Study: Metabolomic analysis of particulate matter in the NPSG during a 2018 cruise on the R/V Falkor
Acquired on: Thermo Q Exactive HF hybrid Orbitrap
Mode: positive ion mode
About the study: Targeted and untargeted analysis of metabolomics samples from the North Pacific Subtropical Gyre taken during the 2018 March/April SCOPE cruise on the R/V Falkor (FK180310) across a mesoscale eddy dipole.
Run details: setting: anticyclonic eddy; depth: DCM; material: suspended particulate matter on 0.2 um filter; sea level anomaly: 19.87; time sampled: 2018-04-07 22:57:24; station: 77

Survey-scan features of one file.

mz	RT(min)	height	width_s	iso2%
378.249	0.37	2.1e5	73	-
336.238	0.37	1.7e5	56	-
436.255	0.37	1.6e5	131	-
108.081	0.37	1.3e5	53	-
350.254	0.37	1.3e5	55	-
360.201	0.37	1.2e5	283	-
406.280	0.37	1.2e5	56	-
464.286	0.37	1.1e5	67	-
432.259	0.37	8.6e4	99	-
263.169	0.37	6.1e4	14	-
496.312	0.37	6.1e4	16	-
432.296	0.37	6.0e4	53	-
297.132	0.37	5.1e4	19	-
281.138	0.37	5.0e4	12	-
222.149	0.37	4.8e4	6	-
173.117	0.38	5.6e4	23	-
284.149	0.38	5.3e4	23	-
138.055	0.38	4.7e4	11	-
448.255	0.40	8.6e4	114	-
232.118	0.40	4.6e4	18	-
271.191	0.41	4.8e4	6	-
454.265	0.46	7.6e4	103	-
333.211	0.46	5.0e4	9	-
462.270	0.49	8.1e4	86	-
149.014	0.49	8.1e4	61	-
289.165	0.49	5.7e4	23	-
362.181	0.49	5.6e4	19	-
83.086	0.49	4.6e4	11	-
64.017	0.51	6.2e4	45	-
71.050	0.51	5.9e4	9	-
117.103	0.51	5.2e4	9	-
140.079	0.51	4.3e4	7	-
285.030	0.51	4.2e4	8	-
430.280	0.54	5.0e4	12	-
198.113	0.54	4.4e4	12	-
112.051	0.56	4.9e4	14	-
184.097	0.56	4.5e4	4	-
149.117	0.57	1.1e5	156	-
147.081	0.60	4.7e4	7	-
393.232	0.63	4.9e4	17	-
227.092	0.65	6.0e4	23	-
205.122	0.65	6.0e4	35	-
357.968	0.65	5.9e4	33	-
295.192	0.65	4.9e4	14	-
340.197	0.65	4.7e4	7	-
423.279	0.65	4.4e4	7	-
325.164	0.66	5.6e4	30	-
216.160	0.66	5.3e4	10	-
300.217	0.66	4.7e4	7	-
336.326	0.66	4.7e4	11	-
84.056	0.68	5.0e4	6	-
476.286	0.71	7.4e4	86	-
372.238	0.71	6.3e4	34	-
347.226	0.71	6.1e4	7	-
118.123	0.71	5.5e4	39	-
140.079	0.71	4.4e4	9	-
398.994	0.73	7.0e4	55	-
167.154	0.73	6.1e4	78	-
305.179	0.73	5.1e4	42	-
316.248	0.73	4.6e4	18	-
363.221	0.74	9.6e4	77	-
231.116	0.74	7.1e4	103	-
390.285	0.74	5.4e4	20	-
281.138	0.74	4.7e4	18	-
168.946	0.74	4.6e4	6	-
446.275	0.76	7.9e4	81	-
184.097	0.76	5.0e4	10	-
420.224	0.77	6.0e4	42	-
157.122	0.77	5.3e4	16	-
172.116	0.77	5.1e4	31	-
416.264	0.83	6.4e4	46	-
340.197	0.83	5.1e4	33	-
265.143	0.86	5.4e4	47	-
281.174	0.86	5.2e4	5	-
214.108	0.88	5.4e4	4	-
167.118	0.88	5.1e4	28	-
223.097	0.91	5.8e4	14	-
126.092	0.91	4.4e4	5	-
140.107	0.93	5.7e4	21	-
335.226	0.93	5.3e4	14	-
232.191	0.93	5.0e4	6	-
359.207	0.93	4.4e4	4	-
187.144	0.97	6.6e4	79	-
271.190	0.97	6.3e4	40	-
137.133	0.97	5.3e4	14	-
329.196	0.97	5.2e4	40	-
347.227	0.99	4.1e4	10	-
214.108	1.02	5.7e4	22	-
193.086	1.02	5.1e4	10	-
357.099	1.03	1.9e5	99	-
420.224	1.03	5.8e4	13	-
203.092	1.05	4.6e4	14	-
97.102	1.06	4.8e4	31	-
247.167	1.08	5.9e4	66	-
244.118	1.09	5.1e4	20	-
85.029	1.09	4.4e4	9	-
71.050	1.11	5.4e4	58	-
198.113	1.11	5.0e4	4	-
64.017	1.11	4.7e4	9	-
394.208	1.13	5.2e4	43	-
137.107	1.13	5.0e4	14	-
232.191	1.13	4.9e4	16	-
157.122	1.13	4.8e4	13	-
253.106	1.13	4.7e4	14	-
93.041	1.17	6.0e4	79	-
284.149	1.20	5.4e4	25	-
315.301	1.20	5.0e4	20	-
240.142	1.20	4.5e4	10	-
362.181	1.22	5.5e4	39	-
310.311	1.22	4.5e4	6	-
140.107	1.23	4.9e4	20	-
492.281	1.23	4.7e4	21	-
379.216	1.23	4.4e4	8	-
287.185	1.25	4.3e4	8	-
359.207	1.25	4.1e4	7	-
299.185	1.26	6.8e4	110	-
295.153	1.26	5.5e4	25	-
166.046	1.26	4.6e4	9	-
237.160	1.26	4.6e4	10	-
212.136	1.29	5.1e4	26	-
157.170	1.31	5.5e4	60	-
87.056	1.31	5.0e4	21	-
142.123	1.31	4.9e4	14	-
117.103	1.31	4.3e4	6	-
172.116	1.34	5.8e4	49	-
256.155	1.36	4.9e4	4	-
147.984	1.37	4.7e4	10	-
369.189	1.39	5.0e4	30	-
278.211	1.39	4.1e4	6	-
294.952	1.40	1.3e5	101	-
385.184	1.40	4.9e4	31	-
253.105	1.40	4.8e4	23	-
113.071	1.42	4.9e4	34	-
232.191	1.45	6.6e4	9	-
198.113	1.45	6.0e4	8	-
184.097	1.45	6.0e4	13	-
221.154	1.45	5.9e4	17	-
383.400	1.46	5.3e4	10	-
143.049	1.48	5.7e4	72	-
64.017	1.48	5.5e4	17	-
345.191	1.49	5.8e4	22	-
399.200	1.51	5.5e4	29	-
379.216	1.51	5.1e4	6	-
359.206	1.51	4.7e4	18	-
251.985	1.51	4.4e4	10	-
343.211	1.51	4.3e4	7	-
102.128	1.51	4.1e4	6	-
313.996	1.52	6.3e4	75	-
420.223	1.52	5.1e4	18	-
126.092	1.52	5.1e4	13	-
138.055	1.52	4.8e4	17	-
85.029	1.54	5.2e4	18	-
99.092	1.54	4.9e4	13	-
323.186	1.54	4.8e4	6	-
274.129	1.54	4.4e4	19	-
106.066	1.55	5.9e4	92	-
432.239	1.57	1.2e5	8	-
415.212	1.57	9.8e4	11	-
327.142	1.57	5.8e4	39	-
446.275	1.57	5.3e4	5	-
218.103	1.59	5.0e4	15	-
255.159	1.63	2.1e5	41	-
271.190	1.63	6.1e4	41	-
272.186	1.65	1.4e5	32	-
192.138	1.65	1.2e5	7	-
163.075	1.65	1.1e5	53	-
373.094	1.65	7.1e4	51	-
300.217	1.65	6.9e4	6	-
183.113	1.65	6.6e4	78	-
228.196	1.66	1.9e5	35	-
239.164	1.66	9.9e4	106	-
223.097	1.66	7.9e4	143	-
369.189	1.66	6.6e4	10	-
98.985	1.66	5.9e4	4	-
354.051	1.66	4.7e4	7	-
220.155	1.66	4.7e4	14	-
272.170	1.68	1.2e5	6	-
251.185	1.68	6.8e4	4	-
256.155	1.68	5.7e4	14	-
351.221	1.68	5.4e4	6	-
149.060	1.69	1.6e5	12	-
211.097	1.69	1.4e5	30	-
243.159	1.69	7.7e4	94	-
284.197	1.69	5.4e4	6	-
283.191	1.69	5.3e4	11	-
225.149	1.71	1.1e5	446	-
520.333	1.71	8.0e4	6	-
200.165	1.71	5.8e4	9	-
166.046	1.71	5.8e4	14	-
157.122	1.71	5.8e4	40	-
203.092	1.71	5.6e4	34	-
362.181	1.72	6.9e4	25	-
235.132	1.72	6.4e4	53	-
466.265	1.72	5.7e4	6	-
339.180	1.72	5.4e4	24	-
237.185	1.72	5.3e4	17	-
220.118	1.72	5.3e4	40	-
232.191	1.72	5.3e4	11	-
476.307	1.75	1.8e5	7	-
462.271	1.75	8.8e4	14	-
222.149	1.75	6.5e4	64	-
137.133	1.75	6.0e4	51	-
112.051	1.75	5.9e4	73	-
187.144	1.75	5.4e4	8	-
137.107	1.75	5.1e4	8	-
105.045	1.75	4.8e4	12	-
136.112	1.77	1.2e5	469	-
173.117	1.77	8.1e4	297	-
67.055	1.77	5.8e4	12	-
156.110	1.77	4.7e4	7	-
209.154	1.78	1.0e5	444	-
295.190	1.78	6.9e4	66	-
399.200	1.78	6.8e4	26	-
221.154	1.78	5.9e4	27	-
140.107	1.78	5.8e4	21	-
385.184	1.78	5.3e4	9	-
151.112	1.80	1.9e5	479	-
193.144	1.80	1.1e5	7	-
180.175	1.80	9.2e4	6	-
281.174	1.80	7.2e4	62	-
163.148	1.80	6.1e4	6	-
295.153	1.80	5.5e4	17	-
359.207	1.80	5.1e4	16	-
266.173	1.82	1.1e5	6	-
305.243	1.82	8.4e4	4	-
327.201	1.83	2.2e5	6	-
198.185	1.83	1.5e5	7	-
158.118	1.83	1.5e5	31	-
224.128	1.83	9.0e4	457	-
190.032	1.83	8.4e4	4	-
268.155	1.83	6.0e4	111	-
113.071	1.83	5.0e4	11	-
124.112	1.85	5.9e4	13	-
128.107	1.85	5.9e4	30	-
309.169	1.85	5.1e4	7	-
273.170	1.86	1.1e5	18	-
351.221	1.86	5.1e4	6	-
313.164	1.88	1.3e5	46	-
281.138	1.88	8.7e4	284	-
355.212	1.88	4.9e4	9	-
149.133	1.89	8.6e4	467	-
185.117	1.92	2.1e5	475	-
140.079	1.92	6.2e4	76	-
453.344	1.92	4.9e4	5	-
184.170	1.94	2.1e5	368	-
108.905	1.94	1.4e5	5	-
338.181	1.94	7.8e4	87	-
161.133	1.94	7.7e4	88	-
119.069	1.94	7.2e4	142	-
329.196	1.94	7.2e4	55	-
289.165	1.94	6.4e4	87	-
153.102	1.94	6.1e4	60	-
232.191	1.94	5.9e4	7	-
248.186	1.94	5.8e4	13	-
323.186	1.94	5.3e4	10	-
244.118	1.94	4.9e4	27	-
302.196	1.96	2.1e5	31	-
279.890	1.96	1.5e5	6	-
106.905	1.96	1.5e5	5	-
277.890	1.96	1.2e5	5	-
316.176	1.96	1.2e5	362	-
228.160	1.96	1.1e5	37	-
196.097	1.96	9.2e4	487	-
356.885	1.96	7.6e4	4	-
167.118	1.96	5.8e4	48	-
253.106	1.96	5.5e4	9	-
406.280	1.96	5.3e4	6	-
151.092	1.97	1.0e5	4	-
205.122	1.97	7.7e4	48	-
110.069	1.97	5.6e4	20	-
454.265	1.97	5.1e4	4	-
259.154	1.99	1.2e5	11	-
184.105	1.99	9.2e4	367	-
311.148	1.99	6.7e4	94	-
247.138	1.99	6.1e4	8	-
83.086	1.99	5.9e4	77	-
288.144	1.99	5.9e4	19	-
345.191	1.99	5.4e4	14	-
117.103	2.00	1.6e5	6	-
152.128	2.00	1.0e5	18	-
97.102	2.00	5.9e4	9	-
93.070	2.02	2.2e5	480	-
218.139	2.02	1.8e5	108	-
226.144	2.02	1.5e5	13	-
299.148	2.02	1.4e5	24	-
147.117	2.02	1.1e5	437	-
301.126	2.02	1.0e5	69	-
191.107	2.02	1.0e5	385	-
143.070	2.02	9.2e4	310	-
192.102	2.02	9.0e4	415	-
159.117	2.02	7.6e4	121	-
133.086	2.02	7.0e4	6	-
265.143	2.02	7.0e4	33	-
122.072	2.02	6.2e4	14	-
210.149	2.02	5.3e4	5	-
181.086	2.03	2.2e5	475	-
230.139	2.03	1.6e5	455	-
135.117	2.03	1.3e5	415	-
163.112	2.03	1.1e5	444	-
229.107	2.03	1.1e5	93	-
354.212	2.03	1.0e5	30	-
147.081	2.03	1.0e5	59	-
98.069	2.03	1.0e5	473	-
258.170	2.03	1.0e5	11	-
225.123	2.03	1.0e5	19	-
207.102	2.03	1.0e5	390	-
272.149	2.03	9.5e4	423	-
199.133	2.03	9.3e4	128	-
313.126	2.03	8.4e4	16	-
340.197	2.03	8.4e4	43	-
315.143	2.03	8.4e4	75	-
117.091	2.03	8.3e4	5	-
236.149	2.03	7.7e4	25	-
274.129	2.03	7.1e4	7	-
193.086	2.03	7.0e4	10	-
126.092	2.03	6.7e4	60	-
339.180	2.03	6.6e4	19	-
208.097	2.03	6.2e4	6	-
107.050	2.03	6.1e4	33	-
327.142	2.03	5.6e4	7	-
210.160	2.05	1.8e5	5	-
227.175	2.05	1.8e5	7	-
187.097	2.05	1.7e5	60	-
187.144	2.05	1.3e5	7	-
242.139	2.05	1.1e5	124	-
214.144	2.05	1.0e5	82	-
284.197	2.05	8.4e4	7	-
141.055	2.05	8.4e4	291	-
240.123	2.05	7.7e4	150	-
359.168	2.05	7.7e4	4	-
262.129	2.05	6.2e4	8	-
317.160	2.05	6.0e4	25	-
151.075	2.06	1.4e5	469	-
173.081	2.06	1.2e5	11	-
210.113	2.06	1.0e5	130	-
184.133	2.06	1.0e5	10	-
198.113	2.06	7.4e4	118	-
237.112	2.06	7.3e4	187	-
197.081	2.06	6.6e4	7	-
257.101	2.06	5.4e4	9	-
167.070	2.08	2.2e5	447	-
171.065	2.08	2.0e5	45	-
169.134	2.08	1.4e5	458	-
228.123	2.08	1.3e5	142	-
247.167	2.08	1.3e5	7	-
226.108	2.08	1.1e5	13	-
246.134	2.08	1.1e5	69	-
294.155	2.08	1.1e5	386	-
232.118	2.08	1.0e5	25	-
202.144	2.08	8.3e4	14	-
220.118	2.08	7.7e4	29	-
188.092	2.08	7.7e4	18	-
183.113	2.08	7.7e4	332	-
184.097	2.08	7.0e4	80	-
222.053	2.08	7.0e4	4	-
218.103	2.08	6.3e4	18	-
244.118	2.09	6.7e4	63	-
99.092	2.13	2.2e5	5	-
113.071	2.13	1.5e5	4	-
225.207	2.13	8.6e4	99	-
106.066	2.13	8.3e4	41	-
89.108	2.13	6.0e4	14	-
88.040	2.13	5.9e4	31	-
149.082	2.13	5.3e4	8	-
324.166	2.14	5.3e4	10	-
110.060	2.16	1.6e5	476	-
186.944	2.17	8.6e4	39	-
365.237	2.17	5.5e4	7	-
253.106	2.17	5.1e4	6	-
138.100	2.19	5.8e4	7	-
466.265	2.19	5.6e4	6	-
97.102	2.19	5.6e4	4	-
235.132	2.19	5.0e4	10	-
133.086	2.20	6.6e4	7	-
172.116	2.20	6.4e4	64	-
139.086	2.20	6.1e4	23	-
102.034	2.20	5.3e4	9	-
89.060	2.22	1.3e5	25	-
172.097	2.22	1.1e5	373	-
214.107	2.22	8.1e4	29	-
166.046	2.22	7.7e4	82	-
247.138	2.22	5.8e4	5	-
227.091	2.22	5.7e4	6	-
362.254	2.22	5.6e4	15	-
284.149	2.23	9.0e4	84	-
282.170	2.23	8.6e4	26	-
142.052	2.23	7.3e4	50	-
90.056	2.23	6.6e4	50	-
165.071	2.23	6.0e4	24	-
452.249	2.23	5.5e4	9	-
311.147	2.23	5.0e4	5	-
200.092	2.23	4.5e4	11	-
181.031	2.25	8.4e4	32	-
356.885	2.25	7.0e4	4	-
144.102	2.25	5.5e4	24	-
84.081	2.25	4.1e4	7	-
367.094	2.26	8.6e4	37	-
358.885	2.26	6.8e4	6	-
138.055	2.26	6.7e4	32	-
222.053	2.26	6.5e4	8	-
